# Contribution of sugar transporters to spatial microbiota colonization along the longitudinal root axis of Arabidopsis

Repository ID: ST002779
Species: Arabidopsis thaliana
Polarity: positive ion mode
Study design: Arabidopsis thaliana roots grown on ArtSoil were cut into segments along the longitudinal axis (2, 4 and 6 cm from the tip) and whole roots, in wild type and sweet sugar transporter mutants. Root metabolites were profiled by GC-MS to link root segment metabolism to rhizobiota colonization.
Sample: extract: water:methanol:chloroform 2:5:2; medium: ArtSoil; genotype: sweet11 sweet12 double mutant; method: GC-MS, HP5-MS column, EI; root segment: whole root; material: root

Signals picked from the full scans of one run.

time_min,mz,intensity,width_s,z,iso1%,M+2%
5.14,163.0,3.7e4,1,1,18,12
5.15,176.1,1.9e5,1,1,17,10
5.15,146.1,1.1e5,1,-,-,-
5.15,86.0,2.3e4,1,-,-,-
5.15,191.1,2.2e4,1,-,-,-
5.17,171.1,5.8e5,1,1,18,8
5.17,186.1,3.9e4,1,1,19,7
5.17,64.0,1.7e4,1,-,-,-
5.17,155.0,1.6e4,2,-,-,-
5.18,151.0,2.6e5,1,1,16,8
5.18,258.0,6.2e4,1,1,18,9
5.18,204.1,5.6e4,1,1,19,9
5.18,131.0,4.9e4,2,1,17,29
5.18,110.0,4.4e4,2,-,-,-
5.18,66.0,3.6e4,2,-,-,-
5.18,192.0,2.1e4,1,1,21,9
5.18,94.6,1.6e4,1,-,-,-
5.18,162.0,1.6e4,1,1,16,7
5.18,137.0,1.5e4,1,-,-,-
5.18,138.0,1.5e4,1,1,19,-
5.18,166.0,1.5e4,1,1,15,5
5.18,208.0,1.3e4,1,1,17,11
5.18,135.0,2.1e4,2,-,-,-
5.28,117.1,1.8e4,2,-,-,-
5.29,133.0,1.6e4,2,-,-,-
5.30,191.0,1.4e4,2,1,19,-
5.34,204.1,1.3e4,1,1,22,14
5.37,184.0,4.3e5,1,1,11,4
5.37,134.0,3.2e5,1,1,11,4
5.37,77.0,3.2e5,2,-,-,-
5.37,214.0,2.3e5,1,1,12,5
5.37,229.1,9.3e4,1,1,12,5
5.37,103.1,7.5e4,1,1,16,-
5.37,143.0,5.7e4,1,1,9,5
5.37,78.0,4.4e4,2,-,-,-
5.37,140.0,4.1e4,1,1,7,-
5.37,120.0,3.2e4,1,1,14,6
5.37,118.1,1.9e4,1,-,-,-
5.37,76.0,1.8e4,3,-,-,-
5.37,91.0,1.6e4,2,-,-,-
5.37,90.0,1.4e4,2,-,-,-
5.37,63.0,1.3e4,2,-,-,-
5.39,88.0,2.8e4,2,-,-,-
5.39,81.0,1.7e4,1,-,-,-
5.39,119.1,1.3e4,1,-,-,-
5.39,73.1,3.6e5,3,1,10,24
5.39,200.1,3.3e5,1,1,12,4
5.39,108.0,4.1e4,1,1,10,-
5.39,89.0,4.0e4,1,-,-,-
5.39,199.0,2.9e4,1,-,-,-
5.39,80.0,2.4e4,1,-,-,-
5.39,157.0,1.5e4,1,1,7,-
5.40,147.1,4.4e5,2,1,16,8
5.40,191.1,5.8e4,1,1,21,11
5.40,103.0,4.1e4,1,-,-,-
5.40,66.0,2.4e4,2,-,-,-
5.41,133.0,1.7e4,2,-,-,-
5.41,207.0,1.6e4,2,1,20,13
5.42,281.0,6.1e4,1,1,28,20
5.42,221.1,1.2e5,1,1,24,14
5.42,263.1,3.1e4,1,1,27,-
5.42,205.0,1.2e4,1,-,-,-
5.45,160.0,1.5e4,1,1,11,6
5.48,126.0,1.4e4,2,-,-,-
5.49,132.1,2.6e4,1,-,-,-
5.54,155.0,4.0e4,1,1,14,5
5.54,81.0,3.1e4,1,1,9,-
5.56,117.0,1.3e4,1,-,-,-
5.57,89.0,1.7e4,1,-,-,-
5.60,113.0,4.0e4,1,1,11,-
5.64,281.0,3.2e4,1,1,29,17
5.68,89.0,1.2e4,2,-,-,-
5.70,104.0,1.3e4,1,-,-,-
5.88,131.1,5.6e4,2,1,13,-
5.95,152.0,2.0e5,1,1,13,4
5.95,166.0,3.0e4,1,-,-,-
5.95,167.0,2.5e4,1,1,18,5
5.98,207.0,2.4e5,1,1,22,12
5.98,295.1,7.2e4,1,1,30,17
5.98,191.0,1.3e4,1,1,23,-
6.17,207.0,4.3e5,1,1,21,12
6.17,73.1,1.7e5,3,-,-,-
6.17,295.1,1.2e5,1,1,30,18
6.17,191.0,2.2e4,1,1,23,-
6.17,279.1,1.6e4,1,1,29,25
6.20,107.0,3.1e4,2,-,-,-
6.20,110.0,1.9e4,2,-,-,-
6.20,199.0,6.3e4,1,1,12,4
6.20,184.0,4.8e4,2,1,11,5
6.23,66.0,2.0e4,2,-,-,-
6.23,147.1,3.2e5,2,1,16,9
6.23,117.1,1.9e5,1,1,12,5
6.23,73.1,1.8e5,2,1,9,-
6.23,191.1,5.6e4,1,1,24,9
6.23,190.1,5.0e4,1,-,-,-
6.23,219.1,2.0e4,1,1,21,10
6.23,133.0,1.8e4,1,-,-,-
6.23,88.0,1.3e4,1,-,-,-
6.33,173.1,2.6e4,1,1,15,6
6.33,117.0,1.3e4,2,-,-,-
6.38,177.0,1.8e4,1,1,18,9
6.38,205.1,1.5e4,1,1,20,-
6.39,207.0,1.4e4,2,1,19,17
6.52,72.1,1.6e4,2,-,-,-
6.58,154.0,1.5e4,1,-,-,-
6.63,83.1,1.5e4,2,-,-,-
6.64,201.1,5.1e4,1,1,16,6
6.68,244.0,1.2e4,1,1,16,8
6.68,187.1,2.0e4,1,1,16,5
6.68,103.0,1.6e4,2,1,15,19
6.70,116.1,1.2e5,2,1,13,6
6.87,240.0,1.2e4,1,1,17,11
6.88,102.1,3.2e4,1,-,-,-
6.89,97.1,3.6e4,2,1,12,5
6.89,83.1,3.4e4,2,1,11,5
6.89,87.1,1.8e4,2,-,-,-
6.89,139.1,1.6e4,2,-,-,-
6.89,126.0,1.5e4,2,-,-,-
6.89,82.1,1.4e4,2,-,-,-
6.89,96.1,1.3e4,2,-,-,-
6.89,169.1,4.1e4,1,1,12,-
6.89,154.1,3.8e4,1,-,-,-
6.92,281.0,3.5e4,2,1,28,18
6.94,228.1,1.3e4,1,1,17,9
6.95,83.1,3.8e4,1,-,-,-
6.95,97.1,3.3e4,2,1,13,-
6.95,139.1,1.6e4,1,-,-,-
6.95,82.1,1.4e4,2,-,-,-
6.96,169.1,3.9e4,1,1,12,-
6.96,154.1,3.6e4,1,1,12,-
6.96,87.1,1.7e4,2,-,-,-
6.96,126.0,1.5e4,2,-,-,-
6.96,96.1,1.2e4,2,-,-,-
6.99,251.1,1.2e4,2,-,-,-
7.00,84.1,7.3e4,2,1,7,3
7.00,183.1,3.6e4,2,-,-,-
7.00,142.1,2.0e4,2,-,-,-
7.01,265.1,5.6e4,2,1,17,7
7.01,226.1,4.0e4,1,1,14,5
7.01,211.1,2.0e4,1,-,-,-
7.09,152.0,6.2e4,1,1,14,5
7.09,167.1,2.3e4,1,1,16,5
7.14,61.0,1.9e4,1,1,7,-
7.14,147.1,3.3e6,2,1,17,8
7.14,73.1,1.8e6,2,1,10,11
7.14,133.0,1.1e6,2,1,16,8
7.14,220.1,8.7e5,2,1,18,9
7.14,235.1,8.3e5,2,1,20,9
7.14,146.1,4.6e5,2,-,-,-
7.14,160.0,2.8e5,2,1,16,24
7.14,86.0,2.5e5,2,1,13,16
7.14,72.0,2.1e5,2,-,-,-
7.14,131.0,2.0e5,2,-,-,-
7.14,100.0,1.9e5,2,1,12,21
7.14,89.0,1.8e5,2,1,9,6
7.14,103.0,1.6e5,2,1,13,14
7.14,205.1,1.4e5,2,1,18,11
7.14,190.1,1.4e5,2,1,19,8
7.14,174.0,9.4e4,2,-,-,-
7.14,117.0,6.8e4,2,-,-,-
7.14,132.1,6.6e4,2,-,-,-
7.14,119.0,6.2e4,2,1,14,9
7.14,163.0,5.4e4,2,-,-,-
7.14,70.0,4.7e4,2,-,-,-
7.14,130.0,3.8e4,2,-,-,-
7.14,115.0,3.2e4,2,-,-,-
7.14,66.0,2.8e4,2,-,-,-
7.14,118.0,2.7e4,2,-,-,-
7.14,116.0,2.4e4,2,-,-,-
7.14,175.0,2.1e4,2,-,-,-
7.14,144.0,1.8e4,2,-,-,-
7.14,71.1,1.6e4,2,-,-,-
7.14,188.0,1.4e4,2,-,-,-
7.14,158.0,1.4e4,1,-,-,-
7.14,164.0,1.2e4,1,-,-,-
7.16,355.1,3.7e4,1,1,35,23
7.16,267.0,3.0e4,1,1,25,18
7.17,155.0,6.0e4,1,1,15,7
7.22,71.1,1.7e4,1,-,-,-
7.28,86.1,3.9e4,1,1,7,-
7.40,187.1,1.7e4,1,1,17,7
7.47,180.1,4.2e4,1,1,19,5
7.47,165.0,1.4e4,1,1,14,8
7.52,281.0,1.6e5,1,1,28,17
7.52,369.1,6.5e4,2,1,36,23
7.52,207.0,1.9e4,2,1,24,13
7.52,265.0,1.6e4,2,1,30,-
7.53,86.1,2.3e4,1,1,13,-
7.57,241.0,3.6e4,1,1,20,9
7.68,132.1,7.7e5,1,1,12,5
7.68,73.1,4.7e5,2,1,10,-
7.68,89.0,9.8e4,2,1,10,6
7.68,102.0,1.9e4,2,-,-,-
7.68,103.1,1.9e4,2,-,-,-
7.68,191.1,1.6e4,1,1,18,14
7.68,146.1,1.6e4,2,-,-,-
7.68,86.0,1.5e4,2,-,-,-
7.68,119.0,1.3e4,2,1,14,6
7.70,211.0,2.0e4,1,1,15,8
7.72,126.0,1.6e4,2,-,-,-
7.87,131.1,1.4e4,2,-,-,-
7.93,228.1,2.2e5,1,1,14,4
7.93,73.1,1.6e5,2,1,10,-
7.93,184.0,1.0e5,1,1,11,4
7.93,134.0,7.0e4,2,1,11,22
7.93,110.0,5.6e4,1,1,5,-
7.93,77.0,4.4e4,2,-,-,-
7.97,281.0,3.3e4,1,1,29,19
8.00,144.1,1.2e5,2,1,14,6
8.00,218.1,2.7e4,1,1,24,9
8.04,169.0,1.3e4,1,1,21,-
8.08,169.0,1.7e4,1,1,15,8
8.16,207.0,2.1e4,2,1,25,13
8.17,281.0,1.7e5,1,1,28,18
8.17,73.1,7.7e4,2,-,-,-
8.17,369.1,5.7e4,1,1,39,24
8.17,265.0,1.6e4,1,1,26,24
8.17,147.1,2.9e5,2,1,16,8
8.17,74.0,1.2e4,2,-,-,-
8.18,171.1,1.0e5,2,1,17,16
8.18,189.1,9.9e4,1,1,17,12
8.18,99.0,2.2e4,2,-,-,-
8.18,146.1,1.4e4,2,-,-,-
8.18,66.0,1.2e4,2,-,-,-
8.20,174.1,1.2e4,2,-,-,-
8.28,73.1,9.5e4,2,1,10,-
8.28,117.1,5.3e4,1,1,15,10
8.28,116.1,2.6e4,1,-,-,-
8.28,180.1,1.6e4,2,1,17,6
8.28,103.0,1.3e4,1,-,-,-
8.28,66.0,1.2e4,2,-,-,-
8.28,131.1,6.1e4,2,1,13,11
8.33,105.0,3.0e4,1,-,-,-
8.33,135.0,3.0e4,1,1,18,7
8.33,228.0,1.9e4,1,1,17,6
8.33,179.0,6.1e4,1,1,16,5
8.33,110.0,1.8e4,2,1,6,-
8.43,175.1,5.9e4,2,1,15,2
8.43,190.1,1.2e4,2,1,20,-
8.45,132.1,1.6e4,2,-,-,-
8.46,201.1,3.3e4,1,1,17,7
8.46,117.0,2.1e4,2,1,14,-
8.49,228.0,1.4e4,1,1,20,9
8.51,131.1,2.5e4,2,-,-,-
8.52,84.1,3.1e4,2,-,-,-
8.57,174.1,1.6e5,2,1,18,8
8.57,100.1,1.9e4,2,-,-,-
8.57,86.0,1.4e4,2,-,-,-
8.62,158.1,4.6e4,1,1,16,5
8.65,71.1,1.3e4,2,-,-,-
8.65,218.1,4.0e4,1,1,25,9
8.65,204.1,1.8e4,2,-,-,-
8.66,205.1,1.9e5,2,1,23,-
8.66,117.0,7.7e4,2,1,15,-
8.66,103.0,6.5e4,2,-,-,-
8.66,87.0,1.6e4,2,-,-,-
8.66,129.1,1.3e4,2,-,-,-
8.66,104.0,1.2e4,2,-,-,-
8.66,147.1,4.4e5,2,1,16,11
8.66,119.0,5.5e4,2,-,-,-
8.66,177.0,4.4e4,2,-,-,-
8.66,77.0,3.7e4,3,-,-,-
8.66,163.0,2.0e4,2,1,20,-
8.66,178.0,1.3e4,2,-,-,-
8.66,116.0,1.3e4,2,-,-,-
8.66,107.0,1.2e4,2,1,13,24
8.66,299.1,8.4e6,2,-,-,-
8.66,300.1,3.0e6,2,-,-,-
8.66,314.1,2.2e6,2,1,26,14
8.66,301.1,1.7e6,2,1,17,5
8.66,73.1,1.4e6,2,1,9,8
8.66,283.0,6.8e5,2,1,24,15
8.66,207.0,5.5e5,2,1,21,16
8.66,133.0,3.9e5,2,1,17,-
8.66,193.0,3.7e5,2,1,19,22
8.66,191.0,3.0e5,2,1,20,-
8.66,225.0,2.7e5,2,1,17,-
8.66,211.0,2.6e5,2,1,14,8
8.66,135.0,1.4e5,2,1,13,-
8.66,131.0,1.1e5,2,-,-,-
8.66,189.0,9.0e4,2,1,22,-
8.66,227.0,8.7e4,2,1,14,6
8.66,269.0,8.5e4,2,1,22,13
8.66,151.0,8.2e4,2,1,12,12
8.66,221.1,7.6e4,2,1,22,19
8.66,115.0,5.6e4,2,-,-,-
8.66,180.9,5.2e4,2,1,14,22
8.66,137.0,4.4e4,2,1,10,10
8.66,179.0,4.3e4,2,1,23,-
8.66,121.0,3.7e4,2,1,13,29
8.66,253.0,3.6e4,2,1,22,-
8.66,165.0,3.6e4,2,1,20,-
8.66,267.0,3.3e4,2,1,27,-
8.66,255.0,3.0e4,2,1,21,12
8.66,105.0,2.6e4,2,-,-,-
8.66,132.1,2.2e4,2,-,-,-
8.66,167.0,1.8e4,2,1,18,12
8.66,197.0,1.5e4,2,1,16,13
8.66,61.0,1.4e4,2,1,9,20
8.66,239.0,1.2e4,2,1,23,27
8.66,145.0,1.2e4,2,-,-,-
8.74,173.0,3.8e4,1,1,14,-
8.74,131.0,3.1e4,2,1,12,-
8.74,129.1,1.9e4,2,-,-,-
8.74,101.0,1.6e4,2,1,14,-
8.80,183.0,1.7e4,1,-,-,-
8.87,158.1,3.0e4,1,1,17,5
9.03,174.1,5.5e4,1,1,19,9
9.03,248.1,1.2e4,2,-,-,-
9.04,147.1,2.0e5,2,1,16,9
9.04,73.1,5.1e4,2,1,11,-
9.04,247.1,2.3e4,1,-,-,-
9.10,341.0,1.5e5,2,1,34,23
9.10,73.1,7.9e4,2,1,9,-
9.10,429.1,7.3e4,1,1,42,30
9.10,325.0,3.2e4,1,1,30,22
9.14,131.1,1.4e4,2,1,15,-
9.33,184.0,1.7e4,2,1,13,11
9.38,245.0,2.3e4,2,1,21,9
9.46,221.1,1.6e4,1,1,26,15
9.51,215.1,4.8e4,2,1,18,6
9.51,132.1,1.4e4,2,-,-,-
9.51,73.1,5.8e4,2,1,10,-
9.51,82.1,1.3e4,2,-,-,-
9.52,145.1,3.9e5,2,1,9,-
9.52,115.1,3.8e5,2,1,9,9
9.52,97.1,3.6e5,2,1,9,4
9.52,127.1,2.1e5,2,-,-,-
9.52,129.1,1.6e5,2,1,11,15
9.52,69.1,1.2e5,2,1,12,-
9.52,111.1,8.4e4,2,1,11,28
9.52,128.1,7.9e4,2,-,-,-
9.52,109.1,7.6e4,2,-,-,-
9.52,72.1,4.8e4,2,-,-,-
9.52,71.1,4.7e4,2,-,-,-
9.52,83.1,3.5e4,2,-,-,-
9.52,87.1,3.0e4,2,1,11,21
9.52,201.2,2.7e4,1,1,13,3
9.52,85.1,2.5e4,2,-,-,-
9.52,114.1,2.3e4,2,-,-,-
9.52,84.1,2.2e4,2,-,-,-
9.52,110.1,1.7e4,2,-,-,-
9.52,95.1,1.6e4,2,-,-,-
9.52,96.1,1.5e4,2,-,-,-
9.60,193.0,3.1e4,2,1,18,6
9.60,149.0,2.7e4,2,1,14,10
9.60,119.0,2.0e4,2,1,10,4
9.61,204.1,2.6e5,1,1,20,9
9.61,218.1,1.6e5,1,1,20,10
9.61,73.1,9.7e4,1,1,10,-
9.61,100.0,3.0e4,1,-,-,-
9.61,188.1,2.5e4,1,-,-,-
9.61,278.1,1.8e4,1,1,28,16
9.61,207.0,1.2e4,2,-,-,-
9.61,306.1,1.2e4,1,1,27,16
9.65,156.1,2.7e4,2,1,17,5
9.72,141.1,1.8e4,1,1,12,7
9.83,201.1,2.4e4,2,1,19,5
9.90,219.1,8.2e4,1,1,25,11
9.90,73.1,7.4e4,2,1,11,-
9.90,117.1,4.6e4,2,1,12,7
9.90,101.0,2.0e4,2,-,-,-
9.90,218.1,8.7e4,1,-,-,-
9.90,291.1,3.4e4,1,-,-,-
9.90,292.1,2.1e4,1,-,-,-
9.91,71.1,2.9e4,2,-,-,-
9.91,85.1,2.2e4,2,-,-,-
9.91,128.1,1.5e4,2,-,-,-
9.99,221.1,8.4e4,1,1,24,13
9.99,73.1,5.7e4,2,1,10,-
9.99,281.0,3.0e4,1,1,30,29
10.00,355.1,1.9e4,1,1,36,23
10.00,267.0,1.7e4,2,1,29,23
10.04,201.1,2.9e4,1,1,17,5
10.04,145.1,1.2e4,2,-,-,-
10.22,73.1,4.3e4,2,-,-,-
10.22,160.1,4.1e4,1,1,13,5
10.22,130.0,1.9e4,2,-,-,-
10.22,117.0,1.3e4,2,1,16,10
10.46,243.1,1.8e4,2,1,24,10
10.64,350.1,2.2e4,1,1,38,21
10.78,155.1,1.8e4,2,1,18,6
10.89,281.0,1.5e5,2,1,27,17
10.89,327.0,5.1e4,2,1,33,24
10.89,415.1,4.9e4,2,1,41,28
10.89,503.2,3.4e4,2,1,50,-
10.89,341.0,3.3e4,2,1,33,24
10.89,399.0,2.0e4,2,1,40,28
10.89,221.1,1.7e4,2,1,25,16
10.89,505.2,1.2e4,2,1,38,16
10.93,147.1,3.0e5,2,1,16,10
10.93,73.1,2.5e5,2,1,10,-
10.93,233.1,1.3e5,2,1,22,9
10.93,245.1,6.7e4,2,1,21,12
10.93,189.1,5.2e4,2,-,-,-
10.93,190.1,4.4e4,2,-,-,-
10.93,133.0,3.6e4,2,-,-,-
10.93,191.1,3.4e4,2,1,22,9
10.93,175.1,2.9e4,2,1,17,22
10.93,335.1,2.9e4,2,1,29,15
